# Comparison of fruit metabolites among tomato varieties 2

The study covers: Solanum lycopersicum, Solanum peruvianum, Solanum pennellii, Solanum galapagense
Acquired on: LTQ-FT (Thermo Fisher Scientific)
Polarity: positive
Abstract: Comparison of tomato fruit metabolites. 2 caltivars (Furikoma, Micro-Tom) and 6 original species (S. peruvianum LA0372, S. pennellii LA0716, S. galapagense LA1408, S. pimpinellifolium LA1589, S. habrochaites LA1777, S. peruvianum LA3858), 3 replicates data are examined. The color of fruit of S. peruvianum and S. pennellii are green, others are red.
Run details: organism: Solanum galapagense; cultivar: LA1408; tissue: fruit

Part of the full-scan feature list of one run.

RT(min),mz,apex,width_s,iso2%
20.19,784.452,7.0e4,7,-
20.22,578.407,7.2e4,12,-
20.22,517.782,5.5e4,7,-
20.22,1034.526,3.2e4,5,-
20.22,524.773,2.3e4,13,-
20.22,435.124,2.3e4,7,-
20.22,379.035,1.0e4,16,-
20.25,635.809,6.9e4,20,-
20.25,540.613,4.4e4,22,-
20.25,369.119,4.3e4,9,-
20.25,266.233,3.0e4,23,-
20.28,814.462,5.9e4,22,-
20.28,1284.630,2.8e4,6,-
20.28,380.028,1.7e4,31,-
20.31,1270.613,2.9e4,16,-
20.31,1101.703,2.7e4,47,-
20.31,715.340,2.6e4,7,-
20.31,198.185,1.3e4,18,-
20.31,377.032,6.3e3,11,-
20.34,1118.730,1.8e4,22,-
20.34,294.264,1.7e4,47,-
20.34,635.796,1.2e4,22,-
20.34,540.939,6.8e3,13,-
20.37,811.422,7.2e4,27,-
20.37,142.098,6.7e4,31,-
20.37,810.399,1.9e4,26,-
20.40,503.193,8.7e4,7,-
20.40,516.773,8.2e4,7,-
20.40,378.040,3.1e4,52,-
20.40,1106.544,3.0e4,11,-
20.40,473.203,2.6e4,7,-
20.40,553.774,2.3e4,13,-
20.40,469.355,1.9e4,26,-
20.43,798.467,4.1e4,11,-
20.43,540.948,3.5e4,35,-
20.43,381.036,1.8e4,17,-
20.43,143.118,1.4e4,11,-
20.43,325.113,1.3e4,17,-
20.43,382.030,1.2e4,15,-
20.43,376.046,1.1e4,24,-
20.43,324.208,1.0e4,13,-
20.43,308.001,9.5e3,16,-
20.46,377.042,5.0e4,36,-
20.46,592.386,3.8e4,9,-
20.46,611.288,2.5e4,26,-
20.46,610.274,1.9e4,37,-
20.46,810.900,1.6e4,20,-
20.49,249.206,3.2e4,32,-
20.52,594.404,9.8e4,8,-
20.56,596.418,6.2e4,12,-
20.56,458.160,5.8e4,16,-
20.63,666.386,8.8e4,6,-
20.63,142.098,8.0e4,23,-
20.63,563.798,2.8e4,12,-
20.65,563.296,9.3e4,10,-
20.65,811.428,5.3e4,10,-
20.72,546.786,8.7e4,8,-
20.72,1111.532,5.3e4,8,-
20.72,457.150,3.9e4,18,-
20.72,325.114,2.7e4,14,-
20.75,739.367,9.4e4,6,-
20.79,266.233,2.6e4,8,-
20.79,985.983,2.3e4,10,-
20.79,370.102,1.6e4,10,-
20.82,479.104,1.0e5,8,-
20.82,378.031,6.2e4,105,-
20.82,959.406,4.1e4,12,-
20.82,249.061,4.1e4,8,-
20.82,515.133,3.1e4,6,-
20.86,599.184,8.7e4,8,-
20.86,515.117,8.3e4,8,-
20.86,290.088,4.8e4,12,-
20.86,1373.631,4.7e4,10,-
20.86,368.152,2.6e4,8,-
20.86,739.208,2.1e4,8,-
20.86,373.112,2.1e4,10,-
20.89,377.042,5.7e4,16,-
20.89,398.203,4.1e4,8,-
20.89,985.481,2.8e4,10,-
20.92,1357.570,5.2e4,10,-
20.92,854.381,3.2e4,8,-
20.92,266.233,2.9e4,16,-
20.92,1118.730,1.8e4,12,-
20.95,666.388,8.4e4,8,-
20.95,536.308,6.8e4,6,-
20.95,843.360,4.1e4,10,-
20.95,841.318,2.2e4,14,-
20.95,1357.687,1.9e4,10,-
20.95,842.337,1.4e4,12,-
20.99,651.376,7.8e4,8,-
20.99,540.948,2.4e4,12,-
20.99,239.212,1.8e4,14,-
20.99,609.222,1.3e4,20,-
21.02,457.156,9.8e4,25,-
21.02,142.098,9.0e4,20,-
21.02,1375.580,7.1e4,6,-
21.02,1367.652,5.9e4,6,-
21.02,415.321,5.5e4,6,-
21.02,619.210,4.6e4,23,-
21.02,1033.528,4.4e4,6,-
21.06,195.088,1.7e4,12,-
21.06,1367.582,1.5e4,8,-
21.06,236.114,9.8e3,10,-
21.09,1360.156,5.1e4,8,-
21.13,741.446,9.0e4,12,-
21.13,680.830,4.2e4,12,-
21.13,708.306,2.8e4,8,-
21.13,143.118,1.7e4,6,-
21.13,620.213,1.1e4,12,-
21.16,142.098,8.2e4,27,-
21.16,377.047,8.5e3,13,-
21.19,592.386,7.4e4,9,-
21.19,377.042,5.7e4,25,-
21.19,524.771,5.6e4,8,-
21.19,523.218,3.4e4,8,-
21.19,511.304,2.9e4,8,-
21.23,625.179,8.1e4,11,-
21.23,1365.549,7.5e4,7,-
21.23,1024.160,7.2e4,7,-
21.23,380.028,2.4e4,143,-
21.23,1227.612,2.3e4,11,-
21.23,325.113,1.5e4,15,-
21.23,818.415,1.2e4,15,-
21.25,590.396,5.2e4,7,-
21.25,258.243,3.8e4,9,-
21.25,1366.214,3.3e4,9,-
21.25,266.233,3.2e4,36,-
21.25,458.159,2.1e4,21,-
21.25,337.149,2.0e4,7,-
21.25,295.103,2.0e4,21,-
21.28,695.295,5.6e4,9,-
21.28,506.203,3.7e4,9,-
21.28,252.087,2.4e4,9,-
21.28,235.183,2.2e4,11,-
21.28,541.282,1.5e4,17,-
21.28,308.001,1.3e4,28,-
21.28,810.436,1.2e4,17,-
21.31,337.150,8.9e4,5,-
21.31,236.184,5.1e4,13,-
21.31,469.355,2.3e4,19,-
21.34,588.391,7.1e4,7,-
21.34,354.176,3.2e4,11,-
21.34,249.206,3.0e4,49,-
21.37,444.223,4.8e4,8,-
21.37,265.144,4.2e4,8,-
21.37,810.382,1.3e4,10,-
21.41,520.233,8.9e4,13,-
21.41,951.455,5.8e4,8,-
21.44,524.771,5.5e4,11,-
21.44,601.214,5.1e4,10,-
21.44,1030.524,2.6e4,13,-
21.44,941.478,1.9e4,8,-
21.44,1123.682,1.4e4,25,-
21.44,524.762,1.0e4,18,-
21.47,1048.536,8.3e4,13,-
21.47,377.042,5.6e4,12,-
21.47,1050.550,5.2e4,10,-
21.47,1101.700,3.6e4,61,-
21.47,593.388,1.8e4,13,-
21.50,567.172,7.0e4,8,-
21.50,521.130,3.9e4,10,-
21.50,610.214,1.1e4,47,-
21.53,1118.728,2.8e4,48,-
21.57,319.136,5.3e4,12,-
21.57,567.194,2.6e4,8,-
21.57,375.106,2.6e4,10,-
21.57,585.193,2.0e4,8,-
21.60,945.429,3.4e4,8,-
21.60,978.491,3.2e4,16,-
21.60,249.206,3.2e4,16,-
21.60,198.185,1.7e4,66,-
21.63,224.186,1.8e4,52,-
21.67,607.297,7.0e4,6,-
21.67,1343.593,2.2e4,6,-
21.67,853.317,1.5e4,8,-
21.70,919.253,5.1e4,8,-
21.70,378.047,8.4e3,21,-
21.73,503.192,8.1e4,8,-
21.73,316.133,6.4e4,10,-
21.73,382.029,8.8e3,12,-
21.77,1030.527,9.5e4,8,-
21.77,511.312,5.8e4,8,-
21.77,540.947,3.9e4,25,-
21.77,597.313,3.4e4,12,-
21.77,239.212,1.5e4,33,-
21.80,598.808,5.8e4,10,-
21.80,781.263,5.7e4,8,-
21.80,416.353,5.1e4,11,-
21.80,578.406,4.8e4,19,-
21.80,1211.609,4.4e4,10,-
21.80,607.823,3.6e4,6,-
21.80,1373.664,1.9e4,20,-
21.80,381.036,1.6e4,36,-
21.80,195.088,1.4e4,38,-
21.80,1103.704,1.0e4,10,-
21.80,1359.650,1.0e4,13,-
21.80,470.358,9.1e3,27,-
21.83,1196.610,4.6e4,8,-
21.83,235.179,3.6e4,52,-
21.83,810.383,1.3e4,17,-
